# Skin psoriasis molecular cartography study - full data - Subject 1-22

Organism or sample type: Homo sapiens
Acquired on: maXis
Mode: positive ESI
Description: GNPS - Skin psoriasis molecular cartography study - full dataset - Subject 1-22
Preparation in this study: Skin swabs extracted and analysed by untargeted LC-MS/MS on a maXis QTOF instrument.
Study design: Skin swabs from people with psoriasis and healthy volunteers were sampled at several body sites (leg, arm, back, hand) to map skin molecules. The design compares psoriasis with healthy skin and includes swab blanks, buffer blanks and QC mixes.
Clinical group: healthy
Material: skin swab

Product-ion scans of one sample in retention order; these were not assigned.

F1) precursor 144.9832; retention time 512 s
102.0748 34
103.0533 19
103.9541 15
104.0436 54
121.9636 35
122.9653 16
127.0485 20
128.0454 15
144.9802 100

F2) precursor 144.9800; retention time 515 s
103.0513 23
104.0483 61
121.9654 100
122.0200 14
123.9605 21
128.0329 17
129.0387 7

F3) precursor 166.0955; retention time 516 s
74.9099 1
109.0932 3
120.0800 2
124.0883 20
125.0800 2
149.0802 1
151.0123 2
166.0979 100

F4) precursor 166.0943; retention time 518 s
124.0852 13
125.0758 5
125.1046 2
148.0828 2
166.0973 100

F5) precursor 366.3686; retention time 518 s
123.0841 16
168.0380 8
235.1008 8
250.0542 6
284.2910 66
285.2998 23
312.9768 9
366.3727 100

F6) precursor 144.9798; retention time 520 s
91.0568 12
102.0733 9
104.0457 40
121.9653 100
129.0268 10
131.9536 6
144.9831 76

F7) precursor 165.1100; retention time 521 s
124.0878 37
148.0800 12
165.1136 100

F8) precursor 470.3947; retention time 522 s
97.1012 17
175.1146 24
175.1563 17
189.1275 19
193.0811 24
217.1545 15
257.1930 25
259.0667 20
275.2833 13
307.1897 14
327.2684 22
345.2446 24
397.2676 16
429.3735 100
429.4656 28
430.3663 55
448.3824 14
468.2265 15

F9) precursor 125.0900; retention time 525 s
83.0619 100
84.0389 93

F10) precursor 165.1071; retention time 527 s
95.0599 19
124.0883 100
124.1351 10
138.1301 20
148.0882 15

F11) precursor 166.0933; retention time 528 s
124.0853 9
125.0715 3
148.0842 2
151.0158 2
166.0972 100

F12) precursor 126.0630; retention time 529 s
85.0721 100
98.9841 64

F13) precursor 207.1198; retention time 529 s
124.0827 27
141.0163 5
148.0536 10
148.0841 21
165.1114 100
166.1007 36
181.9125 12

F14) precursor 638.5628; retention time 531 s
95.0470 10
127.1452 14
152.0076 11
157.1290 10
252.1901 10
255.2655 23
271.2045 14
279.1902 10
295.1113 13
304.9771 11
309.2247 17
313.3111 29
314.3141 10
329.1662 14
371.3668 15
621.5316 20
635.4412 10
638.5555 100

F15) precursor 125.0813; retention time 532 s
124.0392 4
124.0873 100
125.0861 18

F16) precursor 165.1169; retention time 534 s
124.0871 100
138.1011 17
148.0870 51

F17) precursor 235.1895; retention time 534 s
86.0948 100
176.0505 42
191.0191 48

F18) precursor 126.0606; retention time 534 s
85.0452 100
85.0663 84
124.0827 71

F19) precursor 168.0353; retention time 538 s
85.0785 27
110.0563 31
125.0837 25
150.0721 25
151.0096 30
152.0042 22
166.0999 25
168.0378 100

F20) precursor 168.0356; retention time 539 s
109.0013 18
124.0829 36
125.0368 21
126.0656 28
150.0711 37
151.0135 100
151.0679 7
152.0101 44
168.0377 64

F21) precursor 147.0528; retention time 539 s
87.0195 16
103.0504 33
104.0461 86
105.0496 32
105.9579 16
121.9680 8
123.9630 43
129.0339 19
130.0228 8
144.9782 10
147.0528 100

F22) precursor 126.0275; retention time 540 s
125.0840 74
125.3083 4
126.0662 100
126.3158 2
126.4220 1

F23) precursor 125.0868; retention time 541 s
84.0438 6
85.0363 3
125.0871 100

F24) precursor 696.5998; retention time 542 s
99.0807 10
99.1229 9
111.1191 8
115.0768 9
117.0901 44
159.1365 9
198.2352 10
233.1758 13
255.2665 26
313.3122 38
314.3091 12
358.8072 13
371.3477 10
425.3131 8
563.3893 7
679.5653 25
680.5760 14
696.6006 100

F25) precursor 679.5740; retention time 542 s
115.0793 14
117.0931 20
127.1507 18
139.1512 14
148.0882 14
169.0303 17
175.1311 28
197.1089 14
197.2262 25
255.2685 100
256.2749 15
291.2231 15
295.1999 12
313.3115 85
371.3504 25
439.1996 13
677.5327 12
679.5676 18

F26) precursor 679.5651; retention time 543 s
101.0973 31
117.0915 36
140.0623 15
159.1434 16
175.1368 28
176.1266 14
233.1718 22
255.2682 64
292.2125 15
313.3086 100
314.3069 14
354.7181 14
371.3535 50
372.2461 14
430.4035 16
639.9849 14
677.5072 30
679.5563 22

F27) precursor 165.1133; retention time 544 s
122.0700 7
124.0861 100
148.0845 11
165.1163 92

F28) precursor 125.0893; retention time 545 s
83.0607 3
125.0863 100

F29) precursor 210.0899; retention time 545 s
150.0639 12
151.0099 17
152.0062 39
168.0768 100

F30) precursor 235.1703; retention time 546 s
86.0953 100
102.0615 35
192.0869 26
